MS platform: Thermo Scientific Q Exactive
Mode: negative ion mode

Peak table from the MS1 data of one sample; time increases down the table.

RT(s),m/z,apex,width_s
715,306.040,4.6e5,5
715,73.029,4.5e5,2
715,134.894,4.5e5,1
715,222.944,4.5e5,4
715,134.047,3.7e5,4
715,199.805,3.5e5,1
715,116.972,3.2e5,46
715,218.042,2.8e5,35
715,223.159,2.6e5,7
715,173.004,1.9e5,2
715,158.846,1.9e5,1
715,96.969,1.7e5,1
715,136.891,1.6e5,1
716,223.153,2.8e5,4
716,407.136,1.4e5,9
716,115.040,4.4e5,7
716,223.157,3.3e5,15
716,124.991,2.4e5,24
716,129.019,1.5e5,56
716,245.221,3.5e5,8
717,89.024,6.9e5,3
717,245.217,3.0e5,10
717,116.111,2.3e5,7
717,316.170,1.6e5,37
717,131.044,6.7e5,10
717,73.020,4.8e5,6
718,94.980,7.4e5,22
718,74.999,6.9e5,1
718,133.014,1.3e5,38
718,92.006,3.8e5,4
718,76.039,2.8e5,6
718,244.971,2.7e5,7
718,117.999,1.5e5,4
718,166.995,1.3e5,4
718,134.047,4.1e5,3
718,94.030,3.7e5,4
718,87.027,3.5e5,8
719,89.024,7.5e5,1
719,74.999,7.4e5,3
719,220.950,7.3e5,7
719,131.044,6.0e5,3
719,135.045,2.7e5,62
719,167.136,1.3e5,7
720,148.051,6.4e5,13
720,244.973,4.2e5,17
720,118.083,1.6e5,12
720,105.073,1.2e5,11
720,118.050,1.2e5,14
721,116.035,1.3e5,19
721,89.024,7.2e5,2
721,74.044,2.5e5,9
721,118.081,1.9e5,9
722,73.020,5.6e5,3
722,123.093,1.6e5,10
722,281.248,6.5e5,1
722,128.071,2.9e5,28
722,279.232,1.5e5,3
722,105.003,1.5e5,10
722,152.995,1.2e5,8
723,131.044,6.9e5,2
723,73.029,4.7e5,6
723,248.194,1.2e5,8
723,74.999,7.3e5,3
723,92.063,4.1e5,3
723,74.044,2.2e5,8
723,118.083,1.7e5,7
723,167.136,1.3e5,7
723,105.073,1.3e5,6
723,191.019,2.1e5,53
723,307.049,1.4e5,16
723,147.030,1.2e5,41
724,131.044,6.2e5,1
724,72.993,2.6e5,24
724,104.034,6.1e5,15
724,247.047,3.1e5,9
724,89.024,7.4e5,3
724,87.027,4.4e5,6
724,253.086,1.5e5,7
724,333.043,1.3e5,7
725,74.999,7.5e5,3
725,369.153,1.3e5,24
725,304.061,2.6e5,10
725,74.003,2.2e5,6
725,117.999,1.7e5,5
725,123.004,1.6e5,15
725,92.062,4.6e5,1
725,167.134,1.6e5,11
725,211.072,1.2e5,32
726,115.040,4.6e5,3
726,134.047,4.1e5,8
726,431.180,2.8e5,29
726,245.167,1.9e5,7
726,166.018,1.2e5,6
726,89.024,7.5e5,3
726,131.044,6.9e5,2
726,327.046,1.8e5,9
727,148.051,6.8e5,6
727,73.020,5.8e5,4
727,77.015,1.7e5,18
727,247.032,1.5e5,7
